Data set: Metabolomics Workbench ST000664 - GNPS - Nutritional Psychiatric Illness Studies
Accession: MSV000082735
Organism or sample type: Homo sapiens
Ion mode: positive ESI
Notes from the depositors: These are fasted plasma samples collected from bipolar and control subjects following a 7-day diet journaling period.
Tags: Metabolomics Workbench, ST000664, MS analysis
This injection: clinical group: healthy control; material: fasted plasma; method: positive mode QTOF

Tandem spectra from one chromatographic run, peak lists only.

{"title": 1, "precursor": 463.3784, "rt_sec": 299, "peaks": [[59.0622, 4], [165.0925, 9], [179.0720, 6], [195.0332, 7], [195.0421, 10], [207.0363, 7], [341.0111, 22], [341.0332, 13], [342.0257, 9], [381.3137, 41], [403.3713, 14], [428.2444, 46], [428.3734, 24], [430.0959, 39], [445.3623, 10], [446.1281, 25], [463.3748, 100]]}

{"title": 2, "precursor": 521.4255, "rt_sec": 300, "peaks": [[59.0630, 50], [103.0911, 3], [116.9690, 8], [150.0393, 4], [195.0343, 48], [416.9865, 7], [417.1674, 21], [521.4287, 100]]}

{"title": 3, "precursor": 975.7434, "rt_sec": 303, "peaks": [[277.2142, 5], [354.2780, 3], [579.3442, 5], [691.4659, 95], [915.4190, 6], [958.7130, 28], [975.7404, 100]]}

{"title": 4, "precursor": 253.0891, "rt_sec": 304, "peaks": [[59.0630, 40], [114.9535, 3], [116.9686, 74], [134.9790, 6], [195.0361, 100], [253.0891, 13]]}

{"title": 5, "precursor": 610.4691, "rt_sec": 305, "peaks": [[165.0917, 32], [355.0603, 4], [355.0747, 12], [431.3865, 100], [593.4308, 5], [610.4603, 69]]}

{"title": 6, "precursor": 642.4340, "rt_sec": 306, "peaks": [[105.0705, 17], [195.0390, 3], [253.0881, 4], [372.0586, 4], [372.0836, 5], [385.2939, 8], [503.3555, 6], [582.4086, 6], [601.4321, 8], [601.4630, 6], [607.4087, 3], [607.5061, 17], [625.3159, 27], [625.4058, 100], [642.4252, 23]]}

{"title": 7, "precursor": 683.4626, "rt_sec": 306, "peaks": [[59.0633, 6], [237.0811, 5], [383.2497, 2], [494.3946, 2], [545.3939, 2], [545.4285, 1], [622.3289, 1], [623.2496, 5], [623.2692, 3], [623.3025, 21], [623.4050, 2], [623.4332, 4], [624.4283, 2], [666.4586, 15], [683.4607, 100]]}

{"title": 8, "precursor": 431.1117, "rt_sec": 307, "peaks": [[116.9709, 14], [134.9774, 5], [195.0344, 62], [237.0835, 100]]}

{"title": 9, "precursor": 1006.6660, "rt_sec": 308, "peaks": [[259.1652, 3], [471.2405, 4], [487.1837, 2], [487.2080, 2], [543.2516, 2], [543.2737, 2], [635.2740, 2], [653.2520, 8], [653.2829, 4], [691.2986, 5], [709.3254, 16], [711.4529, 2], [731.4149, 3], [747.3926, 3], [765.3753, 11], [765.4188, 3], [821.4261, 6], [821.4568, 9], [877.5388, 2], [944.4885, 5], [989.5962, 3], [1006.6589, 100]]}

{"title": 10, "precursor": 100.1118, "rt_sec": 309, "peaks": [[53.0404, 4], [55.0570, 100], [83.0873, 74], [100.1150, 57]]}

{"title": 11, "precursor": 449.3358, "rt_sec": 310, "peaks": [[59.0622, 92], [86.1016, 4], [116.9665, 4], [195.0364, 80], [197.0397, 28], [255.0149, 6], [263.0339, 26], [272.9795, 20], [386.3438, 24], [388.9919, 24], [431.0357, 50], [432.3641, 8], [449.3400, 100]]}

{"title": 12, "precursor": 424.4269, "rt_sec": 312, "peaks": [[59.0630, 100], [133.0838, 4], [239.1481, 14], [325.2857, 4], [407.3274, 11], [424.4228, 77]]}

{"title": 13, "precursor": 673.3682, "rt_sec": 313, "peaks": [[116.9667, 5], [119.0872, 14], [184.0677, 12], [195.0347, 54], [613.3243, 32], [656.4373, 22], [656.4807, 100], [673.3708, 68]]}

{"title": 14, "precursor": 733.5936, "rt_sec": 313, "peaks": [[184.0733, 32], [675.5378, 100], [733.5921, 27]]}

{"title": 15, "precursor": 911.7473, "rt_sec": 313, "peaks": [[117.0914, 4], [175.1327, 11], [233.1742, 7], [291.2141, 4], [349.2540, 6], [599.4308, 100], [894.7092, 28], [894.7646, 4], [911.7471, 93]]}

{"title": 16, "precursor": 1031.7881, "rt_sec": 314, "peaks": [[429.3660, 25], [599.4387, 15], [837.4951, 4], [969.4471, 5], [971.5399, 14], [1031.7832, 100]]}

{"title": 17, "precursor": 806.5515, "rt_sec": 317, "peaks": [[184.0733, 18], [222.0878, 1], [341.1284, 1], [354.1347, 1], [537.3400, 3], [550.3476, 2], [578.3857, 1], [606.4185, 2], [621.4360, 2], [650.4363, 3], [660.4466, 1], [661.4660, 18], [665.4634, 1], [689.4603, 1], [690.4744, 3], [693.4436, 1], [706.4570, 1], [724.5231, 1], [724.5471, 2], [803.9601, 1], [806.5535, 100]]}

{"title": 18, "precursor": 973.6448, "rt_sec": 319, "peaks": [[59.0627, 2], [184.0733, 3], [664.4597, 1], [664.4819, 1], [665.4540, 1], [723.5280, 4], [723.5609, 3], [725.5444, 3], [778.5536, 3], [779.4521, 1], [779.5382, 29], [780.5705, 1], [799.5091, 2], [799.5439, 3], [858.5126, 2], [888.4413, 1], [911.5101, 3], [913.3958, 1], [913.4444, 4], [913.4877, 4], [913.5359, 1], [973.6508, 100]]}

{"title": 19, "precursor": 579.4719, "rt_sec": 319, "peaks": [[59.0645, 21], [116.9713, 2], [165.0906, 7], [195.0342, 7], [333.2567, 3], [385.3099, 4], [429.3586, 4], [429.3825, 6], [445.3710, 32], [503.4108, 8], [519.1317, 4], [547.5176, 13], [561.4517, 25], [579.4725, 100]]}

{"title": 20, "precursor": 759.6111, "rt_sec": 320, "peaks": [[184.0737, 31], [701.5582, 100], [759.6008, 19]]}

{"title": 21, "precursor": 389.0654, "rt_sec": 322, "peaks": [[116.9688, 29], [134.9788, 4], [195.0364, 100], [371.0549, 18], [389.0674, 6]]}

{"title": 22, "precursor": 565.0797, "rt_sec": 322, "peaks": [[116.9682, 4], [195.0364, 25], [329.0104, 10], [353.0472, 5], [371.0545, 100], [565.0775, 12]]}

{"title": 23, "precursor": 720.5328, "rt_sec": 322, "peaks": [[100.1153, 2], [184.0739, 9], [185.0746, 2], [256.2632, 1], [280.2604, 1], [280.2734, 1], [361.2661, 1], [418.1956, 1], [500.4816, 14], [500.5260, 3], [518.4955, 11], [558.5226, 1], [621.3163, 2], [680.4213, 3], [680.4564, 1], [690.9991, 8], [691.4937, 1], [695.4928, 1], [720.5366, 100]]}

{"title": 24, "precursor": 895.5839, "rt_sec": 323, "peaks": [[184.0730, 19], [701.5590, 100], [895.5833, 16]]}

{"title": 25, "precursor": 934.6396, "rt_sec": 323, "peaks": [[415.1741, 8], [471.2383, 9], [527.3008, 16], [563.2268, 4], [581.2353, 10], [583.3625, 4], [619.2899, 5], [637.2968, 13], [639.4271, 3], [675.3524, 8], [693.3632, 19], [731.4138, 13], [749.4247, 29], [787.4750, 3], [805.4872, 10], [843.5413, 2], [861.5499, 4], [899.6069, 1], [934.6393, 100]]}

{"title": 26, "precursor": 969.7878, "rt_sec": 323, "peaks": [[175.1330, 6], [233.1768, 4], [291.2242, 5], [349.2624, 3], [407.2931, 3], [465.3470, 3], [655.3759, 5], [657.4789, 100], [939.5790, 6], [939.6036, 5], [939.6408, 3], [952.7580, 31], [969.7965, 82]]}

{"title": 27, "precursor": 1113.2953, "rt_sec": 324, "peaks": [[195.0376, 24], [411.0314, 8], [541.4734, 11], [664.4432, 22], [664.4905, 20], [723.5073, 13], [723.5358, 100], [724.5175, 5], [724.5391, 17], [724.5782, 5], [725.5427, 8], [802.4940, 5], [1082.2582, 6], [1082.2903, 26], [1113.2909, 70]]}

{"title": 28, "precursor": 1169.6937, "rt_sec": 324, "peaks": [[195.0361, 9], [253.0900, 44], [723.5536, 5], [975.6679, 100]]}

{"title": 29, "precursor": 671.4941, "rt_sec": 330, "peaks": [[119.0859, 19], [120.0899, 5], [520.3713, 3], [654.4442, 100]]}

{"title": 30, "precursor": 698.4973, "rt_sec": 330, "peaks": [[119.0861, 11], [129.0574, 1], [146.9865, 1], [184.0755, 3], [229.1299, 1], [311.2984, 1], [369.3659, 1], [385.2916, 1], [473.9404, 1], [504.3362, 1], [515.4588, 3], [519.3650, 1], [519.3757, 2], [639.4610, 5], [653.4291, 18], [653.4571, 9], [698.4990, 100]]}

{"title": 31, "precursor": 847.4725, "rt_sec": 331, "peaks": [[116.9678, 4], [134.9808, 3], [195.0347, 78], [444.2219, 5], [711.5339, 3], [749.6138, 3], [785.4639, 6], [785.5069, 5], [787.5252, 84], [788.5720, 3], [816.5389, 3], [847.4676, 100]]}

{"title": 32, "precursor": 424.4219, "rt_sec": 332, "peaks": [[59.0633, 18], [89.0577, 4], [118.9220, 4], [162.9459, 21], [184.0695, 4], [222.0251, 7], [230.2457, 4], [239.1421, 8], [239.1530, 4], [250.2463, 12], [354.1455, 4], [355.2530, 35], [364.2560, 100], [364.7562, 20], [365.2561, 8], [394.2710, 8], [407.2820, 4], [407.3321, 5]]}

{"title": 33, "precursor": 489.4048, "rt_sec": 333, "peaks": [[59.0624, 19], [116.9654, 3], [195.0386, 10], [237.0837, 15], [431.3554, 6], [431.3772, 1], [489.4059, 100]]}

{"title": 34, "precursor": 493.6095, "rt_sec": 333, "peaks": [[59.0604, 9], [195.0363, 16], [251.0460, 31], [364.1763, 100], [420.2221, 8], [430.3826, 8], [463.2647, 25], [476.3032, 68], [476.3355, 25]]}

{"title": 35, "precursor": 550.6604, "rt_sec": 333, "peaks": [[59.0639, 40], [239.1520, 27], [373.2041, 100]]}

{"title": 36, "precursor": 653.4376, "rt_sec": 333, "peaks": [[119.0846, 27], [195.0285, 4], [515.3793, 2], [529.4676, 10], [548.5085, 6], [593.3229, 7], [653.4451, 100]]}

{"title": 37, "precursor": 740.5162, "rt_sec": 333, "peaks": [[88.0746, 4], [119.0843, 6], [184.0747, 4], [195.0354, 5], [653.4247, 7], [653.4551, 6], [663.3657, 6], [680.8473, 3], [711.5071, 1], [711.5297, 6], [711.5768, 4], [740.5139, 100]]}

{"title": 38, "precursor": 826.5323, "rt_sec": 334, "peaks": [[146.9806, 1], [184.0730, 2], [217.0193, 1], [411.0444, 1], [621.4889, 1], [643.4722, 15], [766.5502, 1], [767.4624, 16], [767.5255, 1], [768.5400, 1], [768.5750, 1], [808.5640, 2], [808.6000, 3], [823.8483, 1], [823.9030, 1], [826.5302, 100]]}

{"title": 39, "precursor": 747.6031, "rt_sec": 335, "peaks": [[184.0738, 51], [689.5574, 100], [747.5974, 58]]}

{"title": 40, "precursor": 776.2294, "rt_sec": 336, "peaks": [[184.0730, 6], [207.0322, 2], [223.0636, 5], [267.0002, 7], [281.0519, 16], [285.0077, 2], [297.0819, 6], [299.0660, 2], [341.0154, 15], [355.0676, 44], [359.0400, 2], [371.0992, 43], [389.1102, 3], [415.0398, 2], [429.0877, 19], [445.1180, 20], [503.1022, 13], [519.1390, 4], [593.4510, 9], [717.4456, 11], [741.1984, 11], [776.2257, 100]]}

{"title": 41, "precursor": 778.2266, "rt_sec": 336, "peaks": [[184.0721, 22], [223.0665, 5], [225.0637, 4], [266.9964, 5], [281.0514, 7], [341.0189, 7], [343.0127, 4], [355.0698, 16], [356.0695, 9], [357.0672, 17], [371.1013, 17], [372.1000, 11], [373.0976, 15], [430.0882, 4], [431.0835, 13], [445.1232, 6], [446.1186, 7], [447.1146, 9], [505.1020, 12], [743.1785, 10], [743.2113, 6], [778.2297, 100]]}

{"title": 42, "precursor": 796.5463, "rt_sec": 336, "peaks": [[86.0995, 1], [184.0727, 3], [297.2766, 2], [382.2924, 1], [465.2337, 3], [528.4749, 2], [591.4954, 3], [613.4749, 15], [652.4348, 1], [652.4611, 1], [652.4781, 1], [711.5220, 5], [711.5533, 4], [711.5775, 1], [736.5344, 1], [737.4644, 11], [737.5250, 1], [738.4757, 1], [738.5306, 1], [780.5443, 2], [793.9970, 2], [796.5422, 100]]}

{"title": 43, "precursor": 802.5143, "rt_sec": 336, "peaks": [[146.9821, 6], [184.0744, 19], [597.4781, 17], [597.5078, 4], [619.4705, 86], [743.4562, 100], [744.5632, 8], [799.9380, 5]]}

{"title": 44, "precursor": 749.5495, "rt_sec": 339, "peaks": [[184.0741, 3], [450.2966, 1], [566.4904, 15], [690.4832, 22], [691.5609, 2], [749.5508, 100]]}

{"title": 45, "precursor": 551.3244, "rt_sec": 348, "peaks": [[251.0481, 5], [327.0738, 31], [383.1422, 36], [413.3287, 4], [439.2054, 100], [463.0262, 8], [491.0093, 4], [491.0288, 6], [495.2598, 42], [495.2825, 13]]}

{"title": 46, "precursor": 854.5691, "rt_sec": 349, "peaks": [[184.0732, 10], [476.3161, 1], [502.3289, 1], [573.4785, 1], [577.5174, 11], [600.2943, 1], [671.4894, 2], [794.5045, 3], [795.4802, 2], [837.5354, 1], [851.7977, 1], [854.5598, 100]]}

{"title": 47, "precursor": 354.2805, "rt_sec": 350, "peaks": [[59.0519, 7], [87.0427, 2], [101.0976, 10], [103.0757, 33], [146.8673, 2], [148.8900, 7], [175.1334, 26], [232.9870, 14], [294.0092, 27], [295.0047, 4], [319.2625, 2], [354.2820, 100]]}

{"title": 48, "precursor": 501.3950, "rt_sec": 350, "peaks": [[81.0721, 3], [117.0371, 16], [341.2897, 4], [341.3091, 18], [341.3232, 5], [409.3234, 5], [409.3560, 16], [483.3888, 100], [483.4193, 6]]}

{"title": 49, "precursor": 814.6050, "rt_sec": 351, "peaks": [[184.0740, 15], [756.5526, 100], [814.6074, 15]]}

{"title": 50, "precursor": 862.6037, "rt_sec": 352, "peaks": [[184.0726, 11], [252.2688, 3], [264.2681, 25], [282.2776, 3], [490.5007, 4], [502.4945, 10], [520.5070, 82], [538.5193, 14], [682.5646, 6], [802.5414, 28], [804.5491, 100], [844.6103, 90]]}

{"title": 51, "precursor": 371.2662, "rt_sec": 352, "peaks": [[104.1071, 3], [116.9663, 3], [118.9250, 7], [121.1005, 3], [136.9300, 8], [162.9464, 33], [180.9528, 6], [184.0680, 7], [195.0389, 16], [222.0206, 6], [239.1434, 6], [240.0271, 4], [264.2682, 13], [266.1740, 3], [348.2285, 4], [353.0355, 1], [354.3730, 21], [362.2609, 32], [371.2667, 100]]}

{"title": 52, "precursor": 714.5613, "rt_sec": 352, "peaks": [[184.0741, 38], [542.4933, 21], [666.4866, 35], [667.4809, 4], [703.5693, 100], [704.5759, 7], [714.5599, 8]]}

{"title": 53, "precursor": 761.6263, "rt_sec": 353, "peaks": [[184.0740, 31], [703.5732, 100], [761.6238, 12]]}

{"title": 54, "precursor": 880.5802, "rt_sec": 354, "peaks": [[521.5090, 6], [603.5333, 100], [781.5548, 3], [845.6116, 11], [863.5856, 27], [880.5826, 18]]}

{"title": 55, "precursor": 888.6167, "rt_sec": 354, "peaks": [[184.0745, 9], [627.5408, 4], [628.5379, 26], [830.5626, 100]]}

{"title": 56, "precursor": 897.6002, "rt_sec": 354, "peaks": [[184.0737, 20], [703.5729, 100], [897.5989, 20]]}

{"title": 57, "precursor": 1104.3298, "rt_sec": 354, "peaks": [[184.0705, 21], [542.4731, 8], [666.4813, 24], [667.5063, 6], [703.5727, 87], [725.5537, 100], [726.5399, 10], [726.5912, 4], [779.5163, 3], [780.5707, 5], [802.5298, 14], [802.5760, 5], [963.6242, 8], [1104.3254, 43]]}

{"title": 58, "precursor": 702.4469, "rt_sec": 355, "peaks": [[124.9981, 4], [184.0743, 100], [184.0952, 5], [185.0756, 6], [223.0694, 4], [267.0072, 3], [355.0664, 7], [371.1103, 5], [429.0738, 6], [445.1294, 4], [685.4877, 3], [685.5358, 3], [685.5817, 4], [702.4409, 5]]}

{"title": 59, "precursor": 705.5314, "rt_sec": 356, "peaks": [[125.0004, 3], [184.0741, 100], [185.0768, 40], [186.0782, 18], [687.5638, 6], [703.3235, 4]]}

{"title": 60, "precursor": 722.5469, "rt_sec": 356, "peaks": [[184.0721, 2], [185.0764, 1], [264.2674, 1], [280.2622, 2], [346.0159, 1], [418.2121, 1], [462.7966, 2], [502.4997, 9], [503.4993, 1], [520.5085, 9], [521.5138, 1], [638.4316, 1], [652.4246, 1], [656.4229, 1], [682.4451, 3], [683.4452, 1], [693.0096, 6], [693.5175, 1], [703.5650, 1], [720.2431, 2], [722.5465, 100]]}
